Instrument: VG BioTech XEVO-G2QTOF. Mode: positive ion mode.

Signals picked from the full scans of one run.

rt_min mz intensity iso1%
3.39 1142.516 1.2e3 74
3.39 624.785 7.7e2 24
3.39 988.413 5.3e2 -
3.39 588.262 1.5e3 -
3.39 1247.557 1.3e3 -
3.39 519.243 7.3e2 -
3.39 285.629 7.1e2 -
3.39 167.143 1.4e3 -
3.39 979.385 1.1e3 49
3.39 639.256 6.7e2 -
3.39 639.274 9.8e2 -
3.39 391.041 5.3e2 -
3.39 434.271 5.1e2 -
3.39 589.263 4.9e2 44
3.39 975.474 4.7e2 -
3.40 1142.537 7.9e2 -
3.40 1026.446 7.2e2 41
3.40 1248.568 6.9e2 -
3.40 442.132 6.3e2 -
3.40 977.359 5.4e2 -
3.40 151.112 1.1e3 -
3.40 838.377 5.7e2 -
3.40 588.264 1.1e3 -
3.40 1014.501 6.5e2 -
3.40 976.361 1.1e3 -
3.40 371.210 5.4e2 -
3.41 720.263 4.7e2 -
3.41 353.088 7.3e2 -
3.41 977.371 7.0e2 -
3.41 371.206 6.6e2 -
3.41 519.247 5.6e2 -
3.41 428.174 5.3e2 -
3.41 179.033 1.0e3 -
3.41 139.075 7.1e2 -
3.41 978.352 6.5e2 -
3.41 393.053 5.2e2 -
3.41 355.104 6.4e2 -
3.42 583.224 7.0e2 -
3.42 692.272 5.4e2 35
3.42 439.200 4.7e2 -
3.42 609.291 1.5e3 -
3.42 674.257 7.3e2 -
3.42 355.094 4.6e2 -
3.42 620.245 7.0e2 -
3.42 506.162 4.6e2 -
3.42 692.260 4.6e2 -
3.43 641.283 1.2e3 -
3.43 439.196 6.8e2 -
3.43 720.269 4.8e2 -
3.43 147.044 1.4e3 -
3.43 1181.532 1.5e3 50
3.43 185.081 7.6e2 -
3.43 173.133 7.1e2 -
3.43 841.308 5.6e2 -
3.43 639.266 7.3e2 -
3.44 1197.504 1.3e3 -
3.44 240.159 8.6e2 -
3.44 1181.501 8.5e2 -
3.44 557.240 7.4e2 -
3.44 195.064 7.2e2 -
3.44 610.151 5.6e2 -
3.44 1113.500 4.8e2 -
3.44 330.176 9.6e2 -
3.44 185.082 4.9e2 -
3.44 330.181 1.0e3 -
3.44 263.147 9.4e2 -
3.44 277.093 5.4e2 -
3.44 639.255 5.3e2 -
3.44 611.158 5.2e2 -
3.44 1114.491 9.0e2 -
3.45 457.154 1.4e3 -
3.45 330.194 9.2e2 -
3.45 127.039 9.2e2 -
3.45 1181.518 7.0e2 -
3.45 85.028 6.6e2 -
3.45 241.065 6.1e2 -
3.45 133.049 5.7e2 -
3.45 1010.480 5.2e2 -
3.45 557.245 1.1e3 -
3.45 656.279 6.8e2 -
3.45 151.075 6.8e2 -
3.45 395.191 5.5e2 -
3.45 195.067 5.4e2 -
3.45 689.287 1.5e3 -
3.45 145.049 1.3e3 -
3.45 610.157 8.8e2 -
3.45 589.198 6.4e2 -
3.45 163.060 1.5e3 9
3.45 97.028 7.3e2 -
3.45 277.089 5.9e2 -
3.45 259.082 1.5e3 -
3.46 216.123 8.6e2 -
3.46 689.301 8.6e2 36
3.46 241.071 7.5e2 -
3.46 654.270 6.2e2 -
3.46 296.110 4.7e2 -
3.46 519.238 4.7e2 -
3.46 508.182 9.7e2 32
3.46 596.201 7.2e2 -
3.46 640.291 7.9e2 -
3.46 1210.497 5.3e2 52
3.46 1166.388 5.0e2 -
3.46 643.291 5.2e2 -
3.46 430.229 1.4e3 -
3.46 150.097 6.6e2 -
3.46 370.195 6.5e2 -
3.46 1114.473 6.2e2 55
3.46 851.355 5.5e2 -
3.46 549.253 4.7e2 -
3.47 95.085 1.1e3 -
3.47 427.148 6.5e2 -
3.47 162.137 6.2e2 -
3.47 165.091 5.8e2 -
3.47 996.351 4.7e2 -
3.47 1113.497 9.2e2 -
3.47 791.205 6.7e2 -
3.47 137.093 4.6e2 -
3.47 179.143 1.4e3 -
3.47 1196.503 9.1e2 -
3.47 151.148 8.5e2 -
3.47 773.404 9.7e2 -
3.47 164.115 4.9e2 -
3.48 165.127 1.5e3 -
3.48 519.244 8.0e2 -
3.48 426.161 1.1e3 -
3.48 226.152 1.1e3 -
3.48 639.265 6.2e2 -
3.48 175.147 6.4e2 -
3.48 123.080 1.2e3 -
3.48 773.394 7.8e2 -
3.48 433.263 5.5e2 -
3.48 374.218 9.4e2 -
3.48 440.115 7.2e2 -
3.48 121.101 5.5e2 -
3.48 441.121 4.7e2 -
3.48 389.212 9.1e2 -
3.48 826.310 6.0e2 -
3.48 625.291 6.0e2 -
3.49 770.317 5.5e2 -
3.49 85.065 5.5e2 -
3.49 119.085 1.1e3 -
3.49 622.273 6.9e2 -
3.49 421.146 6.8e2 -
3.49 549.253 5.0e2 -
3.49 642.279 4.9e2 -
3.49 230.176 8.6e2 23
3.49 770.334 6.6e2 -
3.49 508.181 5.9e2 -
3.49 489.288 4.7e2 -
3.49 374.222 6.4e2 39
3.50 147.117 9.5e2 -
3.50 622.263 6.1e2 -
3.50 499.192 6.9e2 -
3.50 422.113 6.3e2 -
3.50 432.271 7.3e2 -
3.50 489.276 4.9e2 -
3.51 755.335 1.0e3 32
3.51 489.287 5.6e2 -
3.51 551.247 8.9e2 -
3.51 520.182 6.7e2 50
3.51 374.210 6.0e2 -
3.51 422.109 1.2e3 -
3.51 137.096 1.1e3 -
3.51 233.085 7.1e2 -
3.51 636.252 6.1e2 -
3.51 163.116 6.0e2 -
3.51 735.326 4.7e2 -
3.52 476.193 5.5e2 -
3.52 642.286 9.6e2 -
3.52 425.165 6.6e2 -
3.52 359.160 5.7e2 -
3.53 237.187 5.8e2 -
3.53 642.294 5.2e2 -
3.53 422.102 7.0e2 -
3.53 704.266 1.1e3 -
3.53 636.258 7.0e2 -
3.53 625.289 6.3e2 -
3.53 755.320 5.0e2 -
3.54 158.003 4.8e2 -
3.54 425.158 4.8e2 -
3.54 608.312 7.9e2 -
3.54 209.155 6.8e2 -
3.54 654.253 5.3e2 -
3.54 189.130 5.0e2 -
3.54 293.105 5.0e2 -
3.55 357.147 8.4e2 -
3.55 448.219 5.0e2 -
3.55 590.278 5.5e2 40
3.55 609.295 1.1e3 -
3.55 734.329 5.0e2 -
3.55 448.214 4.8e2 -
3.55 609.289 1.1e3 -
3.55 198.120 7.4e2 -
3.55 625.291 7.0e2 -
3.56 191.143 1.3e3 -
3.56 173.132 7.2e2 -
3.56 208.145 4.9e2 -
3.56 357.144 9.4e2 -
3.56 750.318 5.9e2 50
3.56 295.102 1.1e3 -
